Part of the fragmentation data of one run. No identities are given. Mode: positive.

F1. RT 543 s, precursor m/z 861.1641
861.1632[10000]
859.1609[8237]
577.5316[846]
422.9931[804]
226.0654[667]
360.0257[640]
767.4973[633]
322.2906[619]
471.3657[612]
604.5505[605]
527.4808[598]
484.3557[585]
415.0297[578]
402.9859[571]
445.9933[536]
605.5551[536]
465.9028[529]
746.3748[523]
286.0039[509]
313.2780[495]
483.3113[495]
226.1312[488]
603.5631[488]
796.8602[488]
619.4603[482]
857.4169[475]
420.0042[468]
490.0427[461]

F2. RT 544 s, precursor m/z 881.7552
881.7571[10000]
879.7478[5386]
599.4985[4524]
604.5445[2000]
578.5511[1708]
262.2109[1677]
184.0667[1570]
632.3049[1554]
284.8081[1538]
305.9880[1523]
600.5130[1523]
637.1048[1384]
263.2387[1354]
541.4935[1293]
544.4805[1261]
481.0588[1215]
345.0018[1200]
402.9762[1200]
625.5169[1169]
338.2761[1154]
580.5225[1154]
716.6151[1154]
561.4594[1138]
415.2933[1077]
719.0693[1046]
300.8039[1031]
301.0632[1031]
305.3219[1031]

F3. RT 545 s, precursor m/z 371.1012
285.0095[10000]
267.0005[4097]
268.9760[3806]
299.0621[3762]
303.0208[2482]
286.0143[2065]
287.0077[1649]
300.0630[1537]
269.9768[1187]
283.0278[1124]
281.0483[1095]
267.9945[610]
301.0647[485]
302.0584[475]
250.9651[459]
249.9896[439]
270.9739[416]
265.0236[410]
355.0687[406]
285.0627[344]
286.1072[341]
305.0204[315]
225.0467[292]
271.9793[288]
341.2753[279]
269.0195[266]
227.0393[236]
252.9631[236]

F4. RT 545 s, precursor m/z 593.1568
285.0107[10000]
355.0695[9004]
299.0602[5972]
239.0964[5430]
356.0685[4702]
418.9931[3809]
266.9984[3115]
268.9777[2444]
286.0105[2288]
400.9861[2061]
357.0674[1990]
281.0505[1982]
287.0069[1942]
303.0201[1805]
300.0638[1788]
267.9993[1219]
344.9769[1165]
415.0340[1165]
221.0842[1147]
419.9982[1130]
240.0970[1035]
283.0324[998]
301.0571[835]
241.0902[787]
282.0544[709]
327.9630[709]
326.9685[703]
401.9836[645]

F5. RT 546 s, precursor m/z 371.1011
285.0092[10000]
266.9998[5938]
299.0614[5278]
268.9786[4214]
286.0106[2991]
281.0526[2393]
303.0208[1719]
287.0059[1281]
269.9784[1266]
268.0007[1210]
304.0211[933]
300.0623[874]
301.0569[681]
265.0220[589]
225.0417[500]
250.9700[497]
284.0304[497]
305.0239[392]
288.0106[325]
272.9559[312]
223.0309[309]
274.1258[280]
283.0330[280]
270.9601[264]
199.1308[237]
355.0762[223]
281.9628[220]
210.0218[210]

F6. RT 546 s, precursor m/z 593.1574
285.0090[10000]
355.0704[8315]
299.0611[4824]
266.9970[4028]
356.0680[3552]
303.0197[3340]
281.0507[3247]
287.0098[3201]
239.1000[3088]
286.0117[2649]
418.9966[2622]
400.9839[1862]
300.0599[1600]
225.0414[1493]
344.9776[1426]
357.0687[1357]
420.9927[1304]
268.9783[1227]
268.0027[1196]
401.9808[1191]
419.9976[1174]
282.0515[1165]
240.0947[1142]
345.9749[1052]
301.0582[1034]
221.0854[980]
241.0956[782]
359.0314[715]

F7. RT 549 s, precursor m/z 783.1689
783.1663[10000]
355.0700[1476]
184.0729[1416]
356.0714[1071]
357.0636[967]
301.0617[923]
358.0657[864]
285.0048[540]
225.0554[534]
185.0754[452]
299.0653[439]
223.0575[386]
304.0257[361]
433.1030[311]
207.9983[298]
575.3802[292]
360.3281[276]
286.0052[273]
430.0884[270]
345.1955[261]
259.1593[254]
579.2128[254]
679.4563[251]
734.5817[248]
417.0266[239]
457.3836[232]
548.4767[232]
224.0676[229]

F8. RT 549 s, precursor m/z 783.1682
783.1680[10000]
355.0733[1387]
357.0657[1171]
300.0617[933]
356.0809[926]
285.0116[714]
223.0651[640]
184.0708[608]
301.0541[575]
299.0668[534]
224.0604[461]
781.5402[439]
359.0303[435]
318.0750[432]
373.0892[406]
352.9001[395]
208.0000[392]
337.1969[377]
358.0671[373]
303.0186[340]
431.2502[340]
266.9975[333]
611.2804[329]
227.0363[322]
361.0215[318]
423.3698[318]
781.1764[311]
229.1027[307]

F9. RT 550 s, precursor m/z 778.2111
355.0743[10000]
223.0617[6963]
356.0716[6211]
225.0449[5005]
299.0606[4746]
357.0724[4241]
285.0114[2778]
286.0141[2100]
371.1029[2078]
281.0487[1895]
374.0789[1808]
195.0016[1776]
429.0989[1744]
359.0315[1636]
430.0872[1486]
266.9950[1410]
300.0605[1302]
184.0731[1205]
342.0195[1098]
559.5228[1098]
359.2219[1066]
470.0247[1044]
430.1251[1022]
693.9994[1022]
373.0744[958]
505.0883[958]
298.0747[947]
432.0822[926]

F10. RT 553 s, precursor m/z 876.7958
577.5198[10000]
599.5015[4873]
603.5277[3591]
578.5309[3398]
299.0678[3379]
597.4854[3069]
600.5051[2913]
536.9567[2505]
313.2760[2350]
448.7200[2213]
767.6436[2194]
258.9145[2058]
874.2009[2058]
331.2741[1942]
299.2347[1923]
861.8065[1864]
872.8094[1864]
817.0299[1805]
526.4857[1748]
601.5074[1729]
700.5492[1729]
338.2719[1689]
263.2407[1650]
669.3339[1611]
503.4121[1476]
605.9985[1437]
249.2233[1398]
873.0878[1378]

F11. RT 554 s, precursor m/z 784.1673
784.1688[10000]
184.0728[3183]
356.0734[1495]
361.0280[1343]
302.0634[1049]
357.0706[834]
429.0890[818]
355.0661[740]
225.0617[572]
358.0741[560]
224.0695[497]
371.1049[489]
375.0758[446]
502.1166[438]
302.2548[427]
299.1919[415]
285.0123[407]
360.0327[399]
430.0993[392]
299.0598[388]
415.0336[380]
491.0547[376]
289.1202[360]
575.5012[352]
780.7433[329]
781.5016[317]
405.0961[309]
229.0103[302]

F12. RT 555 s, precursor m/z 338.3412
338.3390[10000]
296.3294[6836]
303.3043[5449]
321.3166[4360]
191.1782[2057]
256.2620[2053]
320.3294[1947]
254.2485[1721]
240.2328[1451]
254.2851[1426]
297.3340[1401]
212.2014[1373]
195.1741[1353]
219.2128[1283]
181.1644[1209]
205.1929[1209]
184.1666[1193]
261.2583[1188]
233.2242[1135]
282.2821[1099]
265.2469[1066]
212.2433[1013]
280.2960[881]
177.1645[865]
304.3135[844]
223.2055[836]
279.2645[836]
209.1862[812]

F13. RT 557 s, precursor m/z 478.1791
225.0442[10000]
299.0616[9673]
223.0637[5962]
281.0524[5298]
300.0618[5156]
285.0093[4675]
355.0679[3740]
207.0383[2888]
356.0678[1919]
224.0638[1858]
268.9789[1620]
266.9953[1478]
227.0195[1302]
303.0189[1215]
301.0608[1109]
239.1826[1039]
287.0029[1013]
227.0417[845]
239.0959[818]
209.0081[810]
226.0458[810]
357.0634[766]
327.3112[748]
286.0146[695]
396.0699[695]
475.3840[660]
209.0310[625]
209.8142[616]

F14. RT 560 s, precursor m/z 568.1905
299.0624[10000]
237.0801[7397]
355.0656[4360]
281.0515[4280]
225.0449[4197]
300.0619[4036]
285.0100[3462]
223.0625[2399]
238.0807[2223]
356.0771[1963]
359.0268[1769]
266.9970[1604]
268.9807[1486]
345.9770[1306]
286.0106[1259]
303.0238[1216]
301.0575[1197]
344.9778[1183]
226.0415[1173]
341.0171[1022]
287.0054[889]
228.0525[786]
305.0167[786]
373.0847[757]
415.0380[743]
343.0117[643]
224.0633[610]
309.3265[605]

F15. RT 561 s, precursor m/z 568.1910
299.0618[10000]
237.0790[9097]
355.0715[6128]
225.0438[4219]
285.0080[3828]
238.0807[2974]
223.0643[2971]
281.0494[2937]
356.0697[2656]
300.0616[2339]
344.9772[1951]
359.0249[1926]
301.0587[1794]
357.0721[1277]
266.9987[1171]
415.0407[1147]
286.0125[837]
227.0207[784]
282.0501[778]
226.0505[773]
373.0746[712]
287.0102[676]
341.0176[674]
224.0631[647]
297.0843[605]
361.0274[594]
268.9822[591]
207.0325[583]

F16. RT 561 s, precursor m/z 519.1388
299.0619[10000]
300.0609[2979]
239.0984[2727]
301.0582[2024]
281.0492[1960]
344.9761[1904]
225.0422[1588]
345.9746[1539]
283.0326[1257]
359.0268[1160]
327.9695[850]
243.0601[759]
359.0710[745]
326.9635[724]
517.3096[682]
361.0362[632]
404.4971[576]
282.0472[534]
342.0103[534]
260.0925[499]
481.3340[499]
265.0215[492]
201.0379[485]
291.0206[471]
455.9799[457]
383.3156[422]
346.9625[415]
328.9405[408]

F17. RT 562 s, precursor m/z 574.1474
574.1525[10000]
239.0744[3293]
237.0924[1815]
301.0608[1804]
358.0699[1804]
302.0568[1783]
359.0916[1561]
241.0807[1340]
327.9818[1203]
281.0551[1129]
283.0380[1108]
288.0147[992]
299.1184[971]
342.0397[949]
238.0773[907]
289.0016[886]
474.9672[865]
271.0074[855]
375.1801[855]
227.1297[833]
557.3986[781]
227.0313[760]
347.9721[760]
357.0613[760]
411.9850[718]
269.0021[696]
282.0689[686]
240.0829[675]

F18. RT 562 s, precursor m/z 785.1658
184.0737[10000]
783.1718[8955]
785.1743[7471]
300.0648[1700]
607.5165[1385]
576.5168[1272]
283.1610[1229]
619.2435[1229]
513.7291[1214]
482.3432[1186]
198.9740[1115]
615.4873[1100]
299.0568[1014]
430.0891[1014]
782.1700[1014]
569.1121[1000]
782.5863[986]
186.1071[957]
508.9906[928]
314.1048[872]
355.0638[814]
358.0612[800]
176.9895[786]
575.5045[786]
288.9843[771]
537.4517[771]
782.5490[771]
313.2790[757]

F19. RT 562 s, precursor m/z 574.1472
574.1412[10000]
301.0561[3297]
239.0809[2400]
238.0886[1981]
518.5815[1944]
303.0416[1924]
356.0999[1905]
224.0613[1830]
302.0629[1772]
360.0801[1753]
342.0248[1657]
571.4200[1600]
357.0850[1581]
340.1211[1543]
269.0002[1486]
281.0589[1448]
303.0745[1448]
348.9745[1429]
376.9850[1429]
240.0779[1334]
241.0767[1296]
285.0603[1239]
565.9257[1219]
288.0100[1200]
547.3776[1124]
356.0703[1029]
433.0764[972]
375.3277[819]

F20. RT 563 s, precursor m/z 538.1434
299.0626[10000]
282.2791[8120]
225.0449[4221]
223.0624[3923]
281.0504[2739]
227.0208[1812]
326.9666[1781]
418.9937[1781]
281.2977[1729]
300.0615[1542]
415.0401[1272]
301.0636[1100]
359.0361[973]
282.0519[928]
284.3141[846]
283.0347[734]
257.2610[726]
299.1200[726]
254.2479[696]
347.9711[681]
280.2651[666]
261.1256[659]
283.2759[644]
224.0692[606]
207.0392[599]
361.0339[591]
355.2906[584]
239.0107[562]

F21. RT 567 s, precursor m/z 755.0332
565.5214[10000]
233.1151[4395]
566.5304[4150]
738.4924[3879]
237.0769[3516]
523.4778[3516]
273.1835[3394]
579.5320[2910]
752.5674[2849]
285.0406[2788]
367.3323[2576]
467.3842[2546]
722.0201[2546]
327.9650[2515]
243.0475[2363]
184.8904[2303]
284.8106[2303]
439.0145[2303]
396.3516[2242]
580.5288[2242]
186.1378[2122]
545.3497[2122]
571.3922[2061]
751.5083[1970]
517.1327[1940]
595.8604[1940]
752.1274[1909]
587.4594[1879]

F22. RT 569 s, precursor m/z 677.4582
677.4568[10000]
505.3383[1677]
225.2251[1599]
214.0852[1398]
228.0370[1289]
268.8228[1227]
643.5931[1180]
228.1274[1165]
180.8775[1118]
293.2112[1056]
451.3322[1056]
619.1203[1056]
514.1710[963]
509.3529[947]
489.3545[931]
653.4695[885]
326.9121[870]
367.2430[870]
506.3552[854]
597.9742[807]
549.2987[761]
375.0696[730]
574.3718[714]
323.0772[668]
675.4431[668]
471.3520[652]
563.4951[637]
507.3457[621]

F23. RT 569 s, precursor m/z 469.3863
469.3863[10000]
355.2452[1155]
213.0081[811]
225.9636[773]
404.7998[706]
467.2841[706]
314.0908[649]
229.9993[592]
267.0308[544]
421.8315[534]
467.4559[525]
173.1318[496]
275.1018[496]
413.8030[401]
453.0616[363]

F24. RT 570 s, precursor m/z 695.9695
694.1215[10000]
693.1106[6206]
575.5022[2866]
597.4835[1814]
693.4667[1221]
576.4948[1176]
268.0915[1131]
676.1062[1075]
618.9707[1053]
465.3680[997]
694.4661[986]
417.0222[974]
429.3594[963]
225.0553[941]
579.5140[941]
673.0265[930]
599.4861[896]
676.2755[873]
203.1220[862]
546.9650[851]
265.2481[829]
598.4913[829]
369.8008[784]
175.1358[750]
301.0546[728]
327.9784[717]
418.0546[695]
579.5427[695]

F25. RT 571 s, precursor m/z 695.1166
693.1168[10000]
695.1148[3408]
577.3621[381]
579.5219[378]
576.5068[345]
692.5057[326]
634.1602[305]
439.2649[289]
417.4339[274]
693.4446[268]
269.9593[262]
301.0645[249]
559.6659[249]
255.0149[246]
319.2140[243]
257.1010[237]
369.1870[237]
693.2987[237]
494.0377[234]
616.6649[225]
397.3551[222]
457.2243[222]
405.3287[219]
597.4896[219]
633.4348[219]
397.1309[215]
555.0132[212]
386.1453[209]

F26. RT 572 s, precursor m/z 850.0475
808.0006[10000]
355.0690[3862]
809.0028[1398]
430.0897[1115]
429.0831[739]
341.0157[704]
356.0760[564]
359.0255[506]
360.0336[490]
299.0647[468]
847.6094[439]
224.0614[433]
285.0071[427]
579.5281[424]
373.0881[382]
281.0670[366]
372.1080[353]
808.2016[344]
300.0672[341]
445.1213[341]
357.0689[318]
371.1673[315]
481.1139[312]
303.0300[302]
580.5424[293]
270.9765[287]
271.9886[287]
301.0925[280]

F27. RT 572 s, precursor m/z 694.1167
694.1169[10000]
576.5114[1371]
418.0280[1247]
554.9243[1053]
575.5061[973]
417.0427[885]
402.9813[876]
245.9143[858]
300.0734[840]
327.0560[823]
467.2737[761]
494.0401[761]
692.2274[717]
404.0042[664]
578.5202[646]
343.0164[637]
267.1199[628]
597.4747[610]
358.1659[575]
579.5221[575]
234.1740[566]
498.0061[558]
686.5621[558]
442.9507[548]
345.9744[540]
676.6139[540]
359.0453[522]
525.4634[513]

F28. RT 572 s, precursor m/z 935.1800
933.1830[10000]
935.1788[9580]
931.2244[1899]
932.2468[1613]
932.2137[1453]
478.0097[768]
226.0583[740]
372.0976[670]
403.9974[656]
288.0139[629]
357.0746[629]
493.0408[615]
345.9723[608]
315.9819[601]
485.2415[594]
417.0630[573]
299.0704[559]
359.0364[545]
270.9705[538]
859.7850[538]
270.0015[524]
316.2045[524]
437.0364[517]
225.0413[475]
346.9681[468]
831.3803[468]
406.8691[461]
421.0358[461]

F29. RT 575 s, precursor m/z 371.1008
285.0091[10000]
299.0591[7466]
268.9779[5581]
287.0058[2976]
300.0613[2976]
227.0170[2495]
303.0218[2455]
281.0504[2245]
266.9967[2004]
225.0580[1624]
301.0577[1523]
267.9948[1503]
286.0081[1453]
305.0181[1323]
207.0316[1112]
270.9771[1042]
324.9135[842]
284.0265[832]
344.0159[792]
352.9049[751]
351.9304[731]
250.9659[712]
283.0266[701]
226.0558[662]
233.9515[641]
270.9537[641]
286.0406[631]
207.9893[611]

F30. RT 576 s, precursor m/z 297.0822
283.0309[10000]
266.9993[4155]
265.0197[3372]
281.0522[3191]
284.0312[2000]
225.0436[1810]
266.0233[1377]
268.0005[1237]
207.0324[846]
285.0282[771]
249.9842[760]
282.0485[756]
268.9897[523]
248.9857[473]
227.0336[459]
226.0467[430]
287.0089[430]
200.0571[419]
228.9999[412]
286.0099[412]
269.9878[380]
212.0003[362]
210.0119[326]
254.1373[262]
209.0119[237]
255.0180[229]
231.0023[219]
247.0089[204]

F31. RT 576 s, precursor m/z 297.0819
283.0292[10000]
266.9973[4192]
284.0396[3767]
285.0255[2102]
265.0129[1920]
281.0559[1774]
248.9861[1653]
250.9791[1653]
266.0240[1434]
254.2825[1263]
225.0456[1118]
231.0014[1057]
277.1725[1057]
228.0226[1008]
241.0350[887]
217.1663[875]
209.0087[862]
282.1095[851]
286.0152[790]
214.1079[717]
227.0211[644]
267.9899[583]
268.0064[583]
248.8744[547]
229.0007[510]
285.2942[340]
253.8580[316]

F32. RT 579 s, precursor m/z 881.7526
881.7606[10000]
879.7418[6094]
599.4966[2275]
577.5223[1594]
578.5157[1138]
543.4798[1073]
600.5062[1067]
617.5078[854]
601.5065[765]
597.4744[720]
879.0952[714]
221.0326[688]
604.5417[675]
283.0213[656]
437.0710[649]
605.5331[643]
768.4383[623]
215.1838[617]
363.1246[617]
615.4853[604]
427.3606[598]
497.1616[598]
808.3837[591]
586.1855[572]
263.2399[565]
803.6629[565]
499.4105[559]
526.3669[546]

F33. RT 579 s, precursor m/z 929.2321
355.0721[10000]
356.0688[9189]
929.2229[5405]
359.0284[5396]
429.0879[3372]
299.0650[3137]
431.0866[3020]
491.0675[2610]
357.0683[2362]
372.1035[2256]
430.0898[2220]
300.0592[2009]
371.0969[1903]
490.0585[1892]
285.0068[1527]
361.0248[1469]
925.0425[1445]
415.0280[1433]
225.0379[1387]
341.0196[1364]
459.1481[1328]
360.0228[1316]
224.0676[1270]
361.9920[1234]
281.0544[1140]
373.0898[1140]
786.5938[1128]
433.0984[1081]

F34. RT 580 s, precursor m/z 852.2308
355.0698[10000]
223.0648[5889]
299.0628[5430]
807.9984[5288]
429.0887[4204]
359.0294[2771]
356.0694[2698]
225.0436[1827]
430.0877[1711]
371.0997[1665]
300.0593[1644]
285.0074[1504]
809.0065[1483]
357.0707[1451]
431.0865[1384]
360.0283[1344]
281.0508[1126]
373.0764[1031]
341.0136[1002]
301.0569[754]
297.0827[706]
224.0647[600]
415.0405[515]
342.0223[425]
503.1059[414]
361.0279[412]
358.0649[406]
282.0506[387]

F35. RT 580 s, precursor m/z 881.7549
881.7501[10000]
879.7415[7700]
599.4949[4580]
625.5298[2510]
217.1070[2037]
600.4923[1991]
578.5154[1841]
373.3409[1427]
626.5096[1427]
598.4927[1404]
573.4885[1231]
358.9739[1185]
879.9514[1174]
432.8059[1162]
281.0484[1151]
399.3707[1128]
718.4405[1128]
545.2786[1047]
247.2324[1036]
271.0378[1036]
278.2235[1036]
311.2351[1024]
617.5181[1013]
837.6192[1013]
429.3992[978]
537.0306[978]
513.3693[932]
417.0420[886]

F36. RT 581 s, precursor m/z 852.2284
355.0695[10000]
299.0616[5884]
429.0882[4382]
223.0639[4302]
356.0715[3494]
359.0295[2683]
225.0430[2142]
357.0694[2073]
300.0630[1901]
430.0892[1682]
371.1023[1678]
808.0020[1488]
360.0281[1265]
281.0502[1169]
431.0868[1109]
224.0627[1070]
301.0605[942]
285.0107[921]
341.0180[759]
297.0839[743]
373.0814[645]
361.0268[482]
372.1071[429]
226.0444[388]
358.0661[352]
809.0010[346]
227.0213[293]
445.1173[285]

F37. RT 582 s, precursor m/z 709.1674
707.1674[10000]
709.1609[4558]
294.2675[930]
155.8591[737]
319.2600[730]
635.3096[606]
706.6275[579]
467.3137[572]
401.8085[565]
476.2035[544]
484.3917[544]
322.1259[517]
357.0642[489]
707.4313[489]
707.4751[489]
294.2244[461]
363.0239[454]
581.1072[454]
283.1624[448]
288.0049[427]
341.0132[427]
425.2507[427]
299.0629[413]
479.9569[392]
537.4812[392]
302.0652[379]
705.4423[344]
349.2717[338]

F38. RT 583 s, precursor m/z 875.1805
577.5226[10000]
239.0959[4500]
355.0737[3962]
578.5188[3904]
299.0604[2932]
359.0305[2917]
603.5266[2627]
599.5051[2510]
604.5350[2452]
596.4894[2220]
221.0899[2163]
360.0265[2148]
549.0326[1989]
341.0168[1902]
236.1705[1683]
300.0680[1654]
601.5179[1582]
475.0030[1523]
225.0448[1393]
342.0169[1365]
343.0048[1335]
460.9595[1306]
344.9975[1292]
430.0921[1262]
489.0556[1262]
677.9460[1262]
265.2539[1248]
415.0239[1234]

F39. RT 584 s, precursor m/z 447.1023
225.0444[10000]
341.0178[7896]
359.0288[6089]
226.0491[3059]
223.0703[2747]
360.0291[2656]
342.0179[2583]
361.0317[2433]
227.0177[1970]
225.0896[1642]
324.9906[1493]
233.8986[1433]
184.8907[1313]
320.9888[1299]
342.9922[1299]
207.0293[1239]
326.9789[1194]
444.3569[1179]
377.0612[1164]
325.9834[1149]
359.9778[1075]
445.3213[985]
190.9979[970]
228.9969[955]
399.2636[911]
344.0001[895]
384.9935[851]
444.4620[836]

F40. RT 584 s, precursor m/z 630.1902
355.0669[10000]
299.0664[5327]
223.0643[4109]
285.0105[3462]
356.0707[3101]
225.0427[1843]
281.0535[1790]
357.0649[1672]
300.0577[1484]
268.9818[1289]
341.0146[1257]
225.0647[1094]
301.0647[906]
429.2778[906]
373.0817[742]
266.9927[703]
310.1262[687]
266.1924[680]
283.0507[672]
224.0620[656]
288.0049[656]
471.2818[656]
286.0068[641]
207.0290[633]
375.0819[625]
225.1054[617]
358.0660[617]
360.0244[609]

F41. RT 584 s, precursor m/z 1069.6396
901.7285[10000]
902.7291[7070]
903.7395[3000]
1067.1638[1853]
907.7762[817]
905.7546[687]
832.6611[679]
621.4828[611]
460.8448[604]
607.1069[604]
954.0107[604]
857.2022[576]
626.0672[549]
429.0896[529]
881.7313[501]
883.7704[501]
600.7207[474]
194.1183[467]
902.3991[460]
718.4401[453]
534.9828[446]
592.5297[412]
616.3023[412]
782.5078[412]
341.0148[398]
674.4957[384]
904.7328[384]
615.2783[370]

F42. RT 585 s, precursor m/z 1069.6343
901.7233[10000]
902.7243[7324]
903.7297[2703]
907.7621[1322]
901.7985[1276]
904.7363[1111]
621.4789[927]
382.8231[657]
343.1524[638]
621.5199[638]
902.7975[605]
606.3314[572]
988.1442[506]
253.1988[500]
901.8844[480]
909.7355[460]
590.3153[440]
774.0570[440]
614.6248[427]
359.0308[421]
599.5275[421]
610.4211[421]
853.3504[421]
446.2181[414]
898.7259[408]
634.1237[401]
989.1227[395]
1013.6293[395]

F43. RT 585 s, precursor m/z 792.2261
355.0651[10000]
299.0614[9575]
184.0714[3669]
359.0285[2874]
357.0716[2732]
223.0626[2218]
285.0070[1785]
297.0815[1593]
266.9967[1321]
225.0438[1169]
297.0480[1078]
429.0883[1049]
292.2209[1028]
445.1153[1018]
245.1409[988]
185.0791[958]
788.6425[948]
373.0934[927]
287.0028[917]
603.5369[917]
224.0625[887]
265.1541[877]
431.0817[847]
227.1015[837]
298.0432[826]
361.0196[817]
301.0562[806]
283.0462[797]

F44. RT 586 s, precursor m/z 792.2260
355.0709[10000]
429.0864[5068]
356.0722[4895]
299.0609[3564]
285.0084[3179]
237.0797[2996]
223.0637[2808]
359.0301[2546]
300.0608[2415]
430.0892[1935]
184.0722[1411]
431.0807[1375]
281.0514[1353]
303.0195[1345]
373.0785[1281]
225.0442[1207]
503.1032[1185]
360.0287[1178]
357.0724[1142]
358.0642[1047]
267.0034[996]
790.5428[916]
341.0139[895]
371.1133[800]
504.1058[720]
374.0786[713]
488.1639[713]
240.0991[706]

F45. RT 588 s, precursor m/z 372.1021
285.0089[10000]
303.0188[4285]
266.9995[4138]
286.0173[3267]
268.9932[2332]
287.0128[2052]
266.0209[1855]
288.0023[1724]
222.9334[1494]
252.0778[1313]
282.0592[1199]
265.0212[1084]
299.0568[1084]
301.0823[1068]
283.0295[1035]
300.0638[1018]
270.9886[952]
350.1134[936]
228.0293[870]
295.1432[870]
205.0162[837]
326.2455[657]
358.0696[542]

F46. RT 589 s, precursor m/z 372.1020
285.0090[10000]
268.9839[7070]
266.9988[5137]
299.0618[4739]
286.0132[2393]
287.0135[2056]
270.9700[1902]
303.0118[1580]
300.0763[1549]
250.9591[1196]
322.0557[1196]
269.9861[1089]
283.0308[1058]
272.9308[1028]
304.0194[997]
230.0024[951]
267.9991[951]
272.9624[951]
355.0765[920]
258.9496[905]
285.2991[905]
339.0357[889]
284.0321[874]
226.0434[782]
243.0838[767]
284.0880[690]
281.0531[675]
331.2051[537]

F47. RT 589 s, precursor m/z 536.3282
253.0427[10000]
309.1078[9331]
365.1691[8242]
282.2784[4607]
366.1757[1953]
254.0453[1647]
327.1160[1547]
268.9799[1193]
383.1729[913]
499.2781[894]
214.9583[613]
282.3171[607]
311.1034[600]
223.0645[593]
422.2368[547]
310.1039[527]
299.0752[520]
359.0379[513]
254.2196[487]
237.1449[447]
254.2473[427]
309.0229[393]
198.8671[373]
421.2547[373]
343.0016[367]
417.0242[367]
287.0144[360]
299.3034[360]

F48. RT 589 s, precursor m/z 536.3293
309.1055[10000]
365.1702[5376]
282.2799[4651]
253.0429[4509]
366.1805[2206]
310.1097[1730]
383.1773[1232]
302.0636[1126]
283.2888[1044]
299.0636[980]
299.3015[809]
285.0121[774]
327.1178[768]
254.0445[757]
281.2983[710]
516.2816[651]
311.1063[592]
363.1682[581]
186.0203[575]
364.1748[545]
367.1646[540]
227.0238[504]
267.0127[481]
497.2867[469]
534.5090[469]
497.3617[452]
283.0368[440]
408.8714[381]

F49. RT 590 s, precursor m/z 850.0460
808.0063[10000]
356.0737[1273]
809.0029[1214]
355.0685[994]
240.1573[692]
267.0006[660]
489.0533[534]
415.0369[530]
357.0546[483]
429.0882[479]
490.0503[479]
810.0067[440]
345.3105[389]
831.6386[346]
846.1261[334]
564.0608[318]
634.8439[314]
192.0964[307]
484.1599[303]
430.0996[299]
516.3325[299]
845.1647[295]
194.1263[291]
563.5420[291]
293.0940[287]
479.9592[287]
400.9832[279]
497.3156[275]

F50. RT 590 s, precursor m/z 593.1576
285.0087[10000]
299.0614[7944]
355.0689[7764]
239.0958[5103]
267.0002[3640]
418.9955[3005]
286.0113[2161]
400.9861[1997]
268.9787[1918]
303.0189[1794]
357.0695[1768]
221.0858[1759]
344.9754[1569]
281.0501[1547]
300.0628[1405]
287.0016[1317]
240.0961[1105]
225.0435[1065]
356.0679[1025]
401.9884[1021]
301.0554[963]
373.0798[888]
339.0400[866]
420.9941[848]
222.0831[795]
269.9790[694]
304.0228[654]
268.0008[649]

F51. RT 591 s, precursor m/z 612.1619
355.0697[10000]
299.0623[7803]
225.0420[5527]
285.0093[5181]
281.0515[3577]
223.0655[3411]
357.0685[2812]
356.0704[2341]
286.0096[1803]
300.0626[1660]
227.0211[1399]
373.0793[1322]
266.9971[1315]
221.0859[1125]
400.9852[1119]
268.9770[1090]
239.0964[1050]
418.9934[969]
303.0200[948]
226.0448[795]
420.9941[765]
401.9915[726]
301.0584[715]
207.0282[699]
241.0953[676]
415.0399[663]
224.0621[647]
327.9575[644]

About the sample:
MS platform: maXis
Study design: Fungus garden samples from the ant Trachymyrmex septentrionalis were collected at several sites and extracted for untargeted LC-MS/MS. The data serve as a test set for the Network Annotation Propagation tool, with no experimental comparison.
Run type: blank
Method: C18 reversed phase, ESI, maXis Q-TOF
Title: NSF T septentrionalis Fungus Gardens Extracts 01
